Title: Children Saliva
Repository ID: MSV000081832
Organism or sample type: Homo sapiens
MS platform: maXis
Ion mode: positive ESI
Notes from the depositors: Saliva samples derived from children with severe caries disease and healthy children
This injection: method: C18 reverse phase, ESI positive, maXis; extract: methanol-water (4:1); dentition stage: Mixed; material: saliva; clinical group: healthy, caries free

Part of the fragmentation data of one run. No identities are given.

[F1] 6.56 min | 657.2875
#MZ  Relative
655.3223  4
635.0972  3
614.4484  3
586.6433  2
489.2436  2
456.2400  5
455.2421  40
454.2411  100
430.2697  2
385.2767  2
361.2720  3
358.0092  2
333.1427  2
288.0478  4
287.0558  8
286.0559  40
268.0417  18
241.0440  3
223.0183  3
212.0197  7
187.0239  8
186.1774  4

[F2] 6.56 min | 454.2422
#MZ  Relative
454.2404  100
452.2701  11
451.4571  14
432.7539  16
430.1972  9
413.3006  11
409.1601  15
398.0220  12
392.1821  12
387.7989  13
384.0209  11
371.1541  10
369.1528  11
286.0558  41
269.0485  10
248.0373  8
219.9576  13
187.0272  24
177.1065  9
163.0717  13
138.1354  15
136.9233  14

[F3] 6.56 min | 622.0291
#MZ  Relative
622.0316  100
620.4628  8
620.4205  6
578.0056  8
564.1335  9
537.1318  7
525.3368  11
456.9855  6
446.2071  12
425.2166  6
411.9911  9
398.9778  8
393.9626  10
363.1510  7
330.0129  9
322.2403  18
321.2347  16
314.0534  7
294.2032  7
290.9210  12
268.9391  10
249.9293  9

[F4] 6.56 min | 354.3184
#MZ  Relative
354.3185  100
336.3114  4
334.3066  11
332.2240  7
331.3024  41
313.2831  16
294.2446  20
282.2749  9
257.1227  10
199.1165  15
191.0132  12
147.0852  17
101.0698  20
95.0826  21
85.0519  19

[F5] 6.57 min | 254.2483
#MZ  Relative
237.2222  66
235.2079  22
219.2132  50
215.1999  100
212.8444  57
184.1718  58
181.1582  39
173.1350  76
172.8825  47
168.1467  38
160.8846  10
138.0197  24
135.1135  54
123.1135  25
115.0671  41
111.0806  53

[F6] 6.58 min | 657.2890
#MZ  Relative
655.2660  91
493.7513  15
490.0860  21
487.0829  59
470.0741  18
469.0590  18
455.2480  67
454.2418  100
416.0149  17
403.2365  14
398.0751  22
384.2668  17
382.9846  14
381.2261  15
369.3050  14
333.2379  14
321.2485  17
316.9760  17
287.0474  21
286.0537  68
256.0894  22
173.0059  23

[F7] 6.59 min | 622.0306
#MZ  Relative
622.0305  75
620.4317  14
619.4286  11
540.0109  5
477.9804  4
456.0227  4
384.3156  4
333.9433  4
325.2228  4
323.2495  9
323.2200  4
322.2463  25
321.2398  100
290.9184  4
274.9319  5
270.9334  4
261.0465  4
228.9178  4
224.9988  4
207.0924  4
166.1236  5
101.0606  4

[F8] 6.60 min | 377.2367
#MZ  Relative
377.2318  62
359.2885  8
345.2091  18
343.2338  10
321.2414  7
291.1963  10
288.1623  7
241.2153  13
209.0500  8
193.0434  10
191.0375  26
177.1124  9
168.9162  7
160.0419  9
138.0523  10
137.0401  7
123.1148  9
120.0196  10
119.0160  100
105.0006  29
87.0601  7
86.1057  12

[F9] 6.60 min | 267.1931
#MZ  Relative
267.1930  100
249.2590  6
249.1488  8
233.1942  10
199.1140  5
97.0051  11
85.0678  3

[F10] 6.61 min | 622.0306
#MZ  Relative
622.0295  100
620.4373  11
619.4376  18
540.0081  14
507.3326  7
498.3087  7
456.2378  8
439.3073  8
393.9733  6
359.1693  6
341.2174  7
331.9558  6
328.2628  9
323.2203  48
322.2464  6
321.2427  32
295.1957  6
269.9424  6
251.1549  6
249.1778  6
227.9829  8
207.0937  7

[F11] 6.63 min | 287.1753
#MZ  Relative
287.1721  100
251.8492  10
248.2147  5
246.0578  15
241.1709  12
239.1221  13
215.1135  16
171.0557  18
167.0158  16
91.0525  16

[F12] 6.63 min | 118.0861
#MZ  Relative
118.0855  100
117.9793  17
117.9587  15
117.6582  4

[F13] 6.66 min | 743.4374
#MZ  Relative
560.0601  3
544.3127  5
451.2256  3
441.1988  4
431.2419  3
426.2150  33
425.2122  100
425.1598  4
366.1997  8
365.1831  5
347.9357  5
345.2449  3
344.2292  3
343.2220  7
341.2615  8
341.2065  20
341.1183  4
328.1611  4
324.3040  6
303.9322  4
254.9618  4
240.9827  4

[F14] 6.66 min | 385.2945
#MZ  Relative
385.2988  100
383.3332  30
383.1459  10
362.2173  11
361.0710  12
360.8158  12
343.7096  11
343.1175  11
329.1742  11
323.2630  16
310.1561  14
285.0315  10
284.1840  12
259.0635  11
248.2085  15
191.1823  14
144.0120  16
123.1089  13
111.0244  12

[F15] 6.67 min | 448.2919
#MZ  Relative
448.2938  35
425.7889  35
419.1547  20
415.0491  31
404.2349  38
403.2298  52
363.2189  25
361.2375  30
332.3244  22
330.1625  42
329.1527  100
307.1899  30
293.0639  24
281.2162  20
270.1484  34
265.1783  22
241.1511  24
239.9382  41
213.1031  37
125.0948  26
95.0800  26
93.0689  31

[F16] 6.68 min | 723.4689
#MZ  Relative
680.3723  12
639.3480  8
612.0086  8
592.4163  11
585.7285  10
522.9846  13
503.7094  12
475.3346  12
465.1670  11
439.1832  13
431.0659  8
426.2212  28
425.2124  100
420.1544  12
381.3271  9
365.1803  11
363.1726  11
336.1908  9
272.9044  16
240.2389  10
231.0475  9
115.1104  10

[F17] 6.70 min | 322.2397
#MZ  Relative
322.2367  100
283.2014  11
282.2115  48
281.2062  100
278.1805  13
262.0561  10
237.1511  10
221.7821  7
153.0127  13
131.0668  9

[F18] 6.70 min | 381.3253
#MZ  Relative
379.2470  74
379.1992  31
365.2945  100
358.1678  33
356.2306  36
344.2177  54
343.2036  56
343.1754  84
335.2349  20
328.1889  29
308.2896  20
303.2661  50
293.2509  15
282.2563  46
272.1624  66
263.2408  80
243.0381  21
230.9857  34
192.9665  26
111.1192  69
111.0130  50

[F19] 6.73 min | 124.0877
#MZ  Relative
124.3068  5
124.0869  100

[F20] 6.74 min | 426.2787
#MZ  Relative
426.2793  100
424.4125  2
424.2737  4
407.2403  4
367.2393  4
365.1891  2
345.1915  3
322.9919  3
316.8488  4
296.2079  5
258.0993  5
247.2454  3
243.1630  3
242.0568  3
226.1029  3
207.0576  3
201.1671  5
177.0844  2
165.0916  2
126.9850  3
114.0873  9
101.0682  2

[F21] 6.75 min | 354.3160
#MZ  Relative
352.3592  14
339.2531  11
331.3022  100
328.2175  18
324.1286  9
315.2967  14
283.2445  13
255.1499  8
251.2464  17
242.8625  15
242.1965  16
127.0936  20
124.0364  20
97.0471  17
75.0279  21

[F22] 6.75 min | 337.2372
#MZ  Relative
337.2326  48
335.2922  30
335.2430  23
321.2142  82
298.2696  20
280.2549  16
277.9022  21
183.1137  41
179.1413  10
153.0231  20
135.0789  6
135.0089  100
133.1037  22
127.1464  26
113.1325  5
85.0645  29
80.9470  15

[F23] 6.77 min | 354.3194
#MZ  Relative
354.3154  26
352.1837  8
349.3187  12
342.6712  13
339.2544  28
331.3000  100
321.0219  6
319.1999  10
314.3018  5
314.2638  10
313.2787  6
310.3380  7
309.2189  10
299.2625  11
297.2248  16
249.1818  11
202.0349  10
165.0528  5
147.1158  10
139.0718  11
99.0657  36
77.0048  11

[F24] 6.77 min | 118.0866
#MZ  Relative
118.0865  100
91.0555  51

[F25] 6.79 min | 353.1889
#MZ  Relative
353.1924  100
333.2837  8
332.3032  16
331.3071  31
316.1187  7
312.1651  18
306.2754  9
293.2431  8
281.1441  10
273.8745  7
245.2226  8
238.1191  11
238.0498  11
237.1877  10
172.9663  8
159.1248  9
153.1604  10
141.1104  7
125.1351  8
113.0784  13
99.0619  7
83.0827  10

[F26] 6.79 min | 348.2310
#MZ  Relative
308.7018  12
275.2072  8
257.1859  7
234.1566  13
219.1683  6
208.0918  10
177.0184  14
119.0846  100
91.0551  19

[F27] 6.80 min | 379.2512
#MZ  Relative
377.3308  16
377.2561  6
362.2450  10
361.2791  10
361.2306  43
339.2701  10
337.2039  9
332.1752  8
316.2039  6
255.1210  7
251.0449  6
224.0564  8
211.0893  7
204.0577  8
201.0186  10
195.0453  12
194.0567  7
193.0509  86
177.0362  7
175.0435  100
120.9900  9
103.0200  17

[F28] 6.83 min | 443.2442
#MZ  Relative
443.2428  100
441.3089  1
441.1048  2
424.3531  2
414.3120  2
404.9869  2
400.0035  2
398.2354  2
386.2009  3
385.2045  17
379.1355  2
338.0116  2
333.3597  1
323.2612  1
307.2123  2
287.1455  1
273.0187  1
251.1238  2
231.1350  1
181.0860  2
175.0205  1
140.0723  2

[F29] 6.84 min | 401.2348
#MZ  Relative
401.2305  39
399.3476  7
399.2187  100
385.2153  5
382.3425  3
361.9108  3
348.9860  4
337.8602  3
337.2747  3
330.1828  6
283.1792  4
282.2843  5
281.2630  4
267.2265  5
245.1393  3
243.0420  4
235.0586  5
227.2017  4
221.1980  3
217.0576  8
210.9554  4
97.0727  4

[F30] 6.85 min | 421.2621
#MZ  Relative
419.2368  26
404.2534  24
403.2550  49
401.1967  23
387.8134  33
383.1442  23
362.2425  24
361.2362  82
325.1189  35
323.2646  25
309.1106  21
264.2726  21
227.0318  32
217.0528  63
193.0540  52
177.0430  27
175.0442  100
145.0277  100
142.9810  38
135.0000  28
103.0220  27
99.0799  25

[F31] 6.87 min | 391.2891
#MZ  Relative
389.2906  18
377.2389  31
376.2599  19
373.2723  76
359.2090  17
356.7994  18
337.2844  18
303.1610  18
291.2010  18
289.1785  68
283.2295  18
283.1515  27
209.0456  35
207.0965  18
191.0389  57
177.0909  46
141.0547  21
139.0059  29
122.9940  33
120.9938  100
102.9834  42
83.0852  17

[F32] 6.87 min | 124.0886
#MZ  Relative
124.1225  15
124.0879  100
124.0376  15
123.0913  26

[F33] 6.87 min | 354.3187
#MZ  Relative
354.3161  100
352.3141  35
335.2795  15
332.2802  15
332.2007  10
331.2975  46
318.0749  10
315.2910  15
313.2966  8
312.1307  16
310.0512  14
295.2595  13
263.1875  14
173.0126  17
135.0783  30
131.0920  21
130.0736  13
113.0727  18
81.0677  18

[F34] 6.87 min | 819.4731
#MZ  Relative
817.6997  20
816.6920  35
815.6948  21
677.1772  8
623.3344  8
530.1479  6
487.2523  13
473.9715  8
459.2625  12
457.2526  6
451.2097  12
444.2530  9
443.2388  13
409.2342  14
405.1635  8
385.1853  12
352.1898  9
335.9503  9
230.9099  12
196.8691  7
185.0750  29
184.0735  100

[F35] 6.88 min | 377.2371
#MZ  Relative
375.2552  10
363.8862  14
362.2748  13
361.2115  14
350.2174  13
333.2479  23
307.2196  22
307.1916  60
289.2343  10
233.2018  15
209.0453  42
199.0961  18
195.1202  11
191.9748  11
191.0344  77
161.0007  15
139.0701  17
139.0025  75
120.9944  66
119.0145  100
102.9825  39
86.1055  17

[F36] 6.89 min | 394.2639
#MZ  Relative
377.2403  100
374.3106  51
355.2223  35
354.1216  29
353.1352  36
314.7652  30
301.1567  48
279.1561  38
271.2080  46
259.0706  30
220.9343  31
210.0435  29
192.0360  38
182.9323  63
179.1389  56
178.0923  53
164.8701  40
148.0206  46
139.0039  45
123.1128  39
122.9906  28
120.9956  98

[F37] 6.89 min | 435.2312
#MZ  Relative
435.2299  100
433.4189  18
433.3015  16
433.1540  27
419.2366  15
417.1199  27
415.2931  18
405.3003  11
387.2141  20
381.3390  10
377.2434  16
355.2788  29
313.2890  13
289.1847  14
281.2089  14
250.8387  13
203.1892  14
177.1536  13
157.9700  10
125.0954  14
101.0693  19
95.0561  22

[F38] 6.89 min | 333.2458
#MZ  Relative
333.2414  100
317.2169  87
289.0475  31
284.2765  29
273.2241  43
269.2712  65
241.2102  60
127.1516  61
96.9344  35

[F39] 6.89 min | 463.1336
#MZ  Relative
461.3212  20
445.3119  20
444.2902  27
423.2136  24
373.0968  27
356.0621  44
355.0642  38
329.1869  23
302.0644  22
299.0587  72
297.0783  50
281.0525  70
265.0203  33
226.0157  25
225.0415  100
224.0636  26
223.0647  99
220.9926  23
208.0111  36
207.0282  48
206.9881  19
76.0918  23

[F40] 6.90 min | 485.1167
#MZ  Relative
485.1128  100
455.3237  9
437.3257  4
404.9617  4
379.2799  6
369.2121  4
298.0691  4
281.2088  4
271.1546  4
265.1866  6
257.2485  6
245.0776  11
244.0716  4
240.1328  4
228.1222  4
226.0795  4
223.0585  5
205.1045  5
195.0970  13
184.8886  4
140.0800  6
125.0760  5

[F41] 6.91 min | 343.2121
#MZ  Relative
283.2822  4
281.2069  3
270.1414  4
269.1396  20
267.2014  4
267.1545  3
247.2035  4
245.2256  6
225.2204  3
213.0744  23
201.0409  3
198.0417  5
193.1644  3
189.1614  3
177.0927  5
158.0178  13
157.0120  100
140.0090  4
139.0009  47
138.9706  5
136.0847  5
113.0971  3

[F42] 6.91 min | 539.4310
#MZ  Relative
537.4292  4
537.3740  25
517.0894  5
495.3894  6
339.2253  5
323.2291  6
321.2399  4
302.2476  4
299.0895  5
285.1731  7
283.2168  6
282.2134  32
281.2084  100
279.2250  5
273.1854  6
267.1639  6
211.2013  6
208.0967  5
198.0907  6
175.1500  5
135.1046  5
87.0562  6

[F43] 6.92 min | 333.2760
#MZ  Relative
333.2761  100
331.2240  9
305.2230  6
303.2444  8
303.1794  7
297.2388  5
290.8791  7
275.2123  8
254.8683  9
239.1972  6
218.8661  4
215.0732  7
214.8699  7
211.2095  8
179.0692  6
169.1245  5
164.8987  6
163.1609  7
149.0236  14
147.0449  7
101.0630  5
76.9994  9

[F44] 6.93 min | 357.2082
#MZ  Relative
357.2082  100
355.4119  1
355.2885  5
333.3031  1
332.3091  2
332.2187  6
301.1450  2
298.2072  1
253.2559  1
239.1606  1
225.1101  2
157.0506  2
100.0782  2
86.0487  2

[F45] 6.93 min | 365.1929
#MZ  Relative
365.1932  100
344.1862  6
344.1631  4
326.1640  5
321.1481  4
318.0314  6
309.7343  9
305.2382  5
285.1385  6
281.1216  4
229.0907  8
228.9966  3
224.0530  6
213.0043  3
199.0001  6
181.1192  4
177.0174  7
170.9887  5
165.0182  4
156.9973  4
156.9778  5
139.9943  4

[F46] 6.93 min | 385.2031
#MZ  Relative
385.1994  100
383.2646  17
383.1896  12
365.2544  20
365.1711  13
360.2258  12
351.3330  21
343.1858  14
339.3013  12
339.2262  14
324.2932  17
310.2393  12
303.1943  12
285.1725  18
282.8719  16
239.0120  22
201.0377  17
193.1591  20
185.1514  22
177.1716  27
141.0654  12
97.0645  18

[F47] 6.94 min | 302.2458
#MZ  Relative
302.2448  100
285.1682  12
283.2699  4
276.8683  14
256.9630  13
219.0967  19
208.1769  5

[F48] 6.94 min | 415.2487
#MZ  Relative
415.2516  100
413.0915  5
411.9840  7
401.9069  5
397.3441  7
395.2603  7
372.0968  7
362.1547  6
357.2013  16
338.2312  6
337.2262  6
329.1719  7
312.1585  11
310.1120  6
298.0729  6
295.1944  6
290.1642  7
247.2287  6
231.0688  9
225.1442  6
184.0700  7
175.0347  7

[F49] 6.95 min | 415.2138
#MZ  Relative
415.2116  100
413.3687  5
413.2504  2
412.3300  2
406.8773  4
406.3595  4
393.2119  2
353.2475  3
329.1718  3
327.3220  1
313.1779  1
266.1359  2
264.2718  2
263.2054  2
257.0940  4
227.0527  2
184.0670  5
151.0740  4
129.0614  3
120.0841  1

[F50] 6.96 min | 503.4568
#MZ  Relative
503.4570  100
501.3429  2
458.3422  2
431.3650  4
430.3659  14
402.3776  2
358.7560  1
316.9799  2
295.1280  1
281.1743  2
276.2371  1
270.1537  2
264.1974  2
250.1797  2
231.1493  2
213.1374  2
207.1450  2
175.1440  2
152.0732  2
123.1144  6
82.9471  2
81.0692  2

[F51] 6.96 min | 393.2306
#MZ  Relative
378.3398  19
368.1902  11
336.2795  19
307.1424  13
303.1910  14
280.8919  11
278.2162  13
275.2087  16
226.0413  20
225.0722  14
225.0431  21
208.0353  19
207.0315  100
178.0884  15
177.0880  13
167.1789  17
137.0071  15
135.0117  78
120.9958  65
120.9773  18
104.9865  17
102.9853  76

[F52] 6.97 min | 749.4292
#MZ  Relative
746.4193  13
733.9469  14
709.9996  15
678.9850  12
677.1075  14
605.5696  13
487.3338  12
421.2560  14
418.2150  16
416.2159  13
415.2610  39
415.2091  100
412.2474  13
407.2437  12
397.3418  19
375.1668  17
357.2084  13
357.1602  17
271.1375  12
267.0764  13
238.9955  14
81.0680  22

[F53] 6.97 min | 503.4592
#MZ  Relative
503.4562  100
501.4446  5
501.3029  1
462.0880  1
449.2277  2
439.1708  2
432.3743  2
431.3683  6
430.3683  17
379.1617  2
374.1964  2
364.3226  1
336.3012  2
318.0540  2
314.2072  1
283.1521  2
261.1898  2
249.0984  2
181.1949  2
123.1257  2
117.0555  2
89.0734  3

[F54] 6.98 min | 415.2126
#MZ  Relative
415.2115  100
413.7073  4
413.3102  12
413.2486  10
397.3241  12
397.2408  6
387.2283  6
379.3222  6
355.2241  10
344.2237  4
344.1715  3
331.2073  6
238.0516  6
227.0408  10
209.0756  2
195.1351  10
137.1301  11
111.0797  10
89.1255  4

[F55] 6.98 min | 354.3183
#MZ  Relative
354.3155  100
352.3564  14
336.2917  12
335.2978  10
333.3002  11
332.3096  53
331.2991  97
331.2708  13
314.2880  10
313.2946  34
313.2649  16
306.2600  23
295.2761  34
277.2096  13
269.1377  21
263.1894  18
159.1248  18
131.0853  19
127.0631  12
125.0707  10
117.0762  13
101.0435  24

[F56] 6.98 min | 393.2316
#MZ  Relative
391.3311  25
379.8648  6
377.3190  20
333.2616  33
319.1347  13
305.3202  12
292.1476  11
269.1189  18
249.1790  8
209.0263  12
207.0975  22
207.0342  18
201.1588  7
195.1253  18
187.0322  10
151.0638  19
139.0085  16
135.0868  9
135.0126  100
133.0884  16
120.9937  12
102.9841  9

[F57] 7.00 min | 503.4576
#MZ  Relative
503.4520  100
501.4390  3
501.3089  3
501.2229  2
472.3156  2
467.3192  2
464.9422  2
431.9937  2
431.3620  9
431.2354  2
430.3663  6
430.3253  2
428.3495  2
402.3556  3
289.1841  2
275.2142  3
221.1936  2
212.8833  2
210.1521  2
149.0325  2
140.0664  2
123.1123  2

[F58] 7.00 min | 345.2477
#MZ  Relative
345.2487  5
327.2495  7
322.9064  7
305.1727  6
290.1813  9
289.1789  11
265.2348  6
250.2376  14
224.9933  8
199.8851  3
174.9544  10
169.1964  20
167.1819  13
159.1037  10
159.0502  11
122.9976  14
120.9957  100
113.1309  9
102.9836  13
99.1162  10
87.0229  8
85.1073  12

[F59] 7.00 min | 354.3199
#MZ  Relative
354.3167  97
350.3242  38
338.2464  27
337.2660  38
333.3570  54
332.2060  38
331.2994  100
319.8711  52
315.2274  29
295.2434  77
294.8648  31
272.8050  38
267.9207  35
265.2279  27
263.2338  33
255.1531  66
223.1595  58
199.1429  34
195.1017  31
193.1962  36
165.1591  45
99.0695  45

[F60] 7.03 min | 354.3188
#MZ  Relative
354.3148  100
352.3241  30
335.3184  19
335.2886  34
332.3196  20
331.3041  80
331.1360  17
315.1719  28
313.2859  26
308.3333  25
294.2666  18
293.1285  19
257.2063  19
209.1482  19
200.8653  18
166.0883  17
145.0507  19
131.0918  27
121.0694  17
110.1033  29
99.0622  25
95.0970  19

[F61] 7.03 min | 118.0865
#MZ  Relative
118.2851  6
118.0845  100
117.9590  11

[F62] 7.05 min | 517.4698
#MZ  Relative
517.4716  100
515.4595  71
481.2702  6
444.3817  11
442.3740  16
417.2000  6
386.2994  5
378.3550  5
377.3242  5
360.3258  9
357.1920  5
336.2019  5
313.1756  7
306.3152  6
290.2052  6
261.9482  10
248.1972  6
242.2009  6
235.0095  7
165.0207  5
123.1192  19
121.0296  5

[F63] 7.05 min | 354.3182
#MZ  Relative
354.3142  100
352.3584  18
349.3114  25
332.2984  27
331.3053  84
313.2975  16
313.2637  12
263.2343  14
252.2756  19
243.0002  16
241.1117  12
236.1216  20
215.1768  17
163.1462  17
147.0827  15
133.0986  14
127.0944  18
117.0756  17
111.0581  14
101.0715  18
101.0420  13
99.0599  20
